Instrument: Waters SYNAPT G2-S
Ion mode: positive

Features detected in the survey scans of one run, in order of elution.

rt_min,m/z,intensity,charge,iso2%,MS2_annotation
0.62,164.921,7.3e4,-,-,
0.62,110.072,9.7e3,-,-,
0.71,144.103,3.9e6,1,-,
0.71,114.067,2.2e5,-,-,
0.71,160.098,1.3e5,-,-,C7H14NO3+
0.71,166.085,7.1e4,-,-,
0.71,138.056,6.8e4,-,-,
0.71,182.058,3.9e4,-,-,
0.71,118.087,2.0e4,1,-,
0.71,309.179,4.4e3,-,-,
0.71,125.072,2.1e3,-,-,
0.77,217.155,1.3e4,-,-,
0.77,156.078,8.9e3,-,-,
0.77,212.103,5.1e3,-,-,
0.77,101.060,3.5e3,-,-,
0.77,124.088,2.4e3,-,-,
0.77,173.093,2.0e3,-,-,
0.85,152.033,1.2e4,-,-,
0.85,153.066,9.5e3,-,-,
0.85,130.051,8.2e3,-,-,
0.85,145.050,7.5e3,-,-,
0.85,144.066,6.5e3,-,-,
0.85,255.095,3.4e3,-,-,
0.85,142.939,2.6e3,-,-,
0.90,215.017,1.1e5,1,-,
0.90,367.151,2.2e4,1,4,
0.90,236.999,2.0e4,-,-,
0.90,137.047,1.5e4,-,-,
0.90,393.984,9.9e3,-,-,
0.90,267.059,7.7e3,-,-,
0.90,423.009,7.1e3,-,-,
0.90,252.973,5.3e3,-,-,
0.90,415.965,4.8e3,-,-,
0.90,142.087,3.9e3,-,-,
0.90,269.075,2.5e3,-,-,
0.90,128.072,2.1e3,-,-,
0.98,166.073,6.0e4,1,-,C6H8N5O+
0.98,167.057,1.6e4,-,-,
0.98,201.957,1.3e4,-,-,
0.98,290.160,1.0e4,1,-,
0.98,153.042,6.6e3,-,-,
0.98,149.047,4.5e3,-,-,
0.98,110.036,3.7e3,-,-,
0.98,231.146,3.3e3,-,-,
0.98,328.957,2.5e3,-,-,
0.98,353.085,2.4e3,-,-,
1.04,160.109,2.5e4,-,-,
1.04,136.077,1.2e4,-,-,
1.04,262.129,7.6e3,-,-,
1.04,165.056,7.6e3,-,-,
1.04,123.045,7.4e3,-,-,
1.04,119.050,7.0e3,-,-,
1.04,182.082,6.9e3,-,-,
1.04,235.120,5.1e3,-,-,
1.04,248.150,5.1e3,-,-,
1.04,147.045,4.6e3,-,-,
1.04,212.054,4.2e3,-,-,
1.04,383.096,3.4e3,-,-,
1.04,136.932,3.1e3,-,-,
1.04,184.059,3.0e3,-,-,
1.04,168.064,3.0e3,-,-,
1.04,311.074,2.9e3,-,-,
1.04,215.139,2.8e3,-,-,
1.04,384.189,2.5e3,1,-,
1.04,306.156,2.4e3,-,-,
1.04,261.095,2.0e3,-,-,
1.10,239.101,3.6e4,-,-,
1.10,247.130,2.0e4,1,-,
1.10,146.082,1.5e4,-,-,
1.10,344.060,1.4e4,-,-,
1.10,284.021,7.1e3,-,-,
1.10,216.033,6.4e3,1,-,
1.10,262.039,5.7e3,-,-,
1.10,300.108,5.1e3,-,-,
1.10,306.003,4.5e3,-,-,
1.10,367.064,4.2e3,-,-,
1.10,230.103,4.1e3,-,-,
1.10,217.119,3.8e3,-,-,
1.10,204.064,3.5e3,-,-,
1.10,184.098,2.7e3,1,-,
1.10,112.076,2.5e3,-,-,
1.10,199.108,2.5e3,-,-,
1.10,199.022,2.4e3,-,-,
1.10,245.064,2.1e3,-,-,
1.18,231.085,4.3e4,1,-,
1.18,241.155,2.3e4,1,-,
1.18,121.066,5.5e3,-,-,
1.18,268.971,3.8e3,-,-,
1.18,269.111,3.4e3,-,-,
1.18,244.154,3.1e3,-,-,
1.18,112.052,2.4e3,-,-,
1.18,410.051,1.8e3,-,-,
1.24,311.124,5.8e3,1,-,
1.24,222.038,3.3e3,-,-,
1.24,185.079,2.7e3,-,-,
1.24,182.046,2.4e3,-,-,
1.24,183.064,2.3e3,-,-,
1.32,174.125,3.2e4,-,-,
1.32,144.066,7.3e3,-,-,
1.32,253.117,2.6e3,-,-,
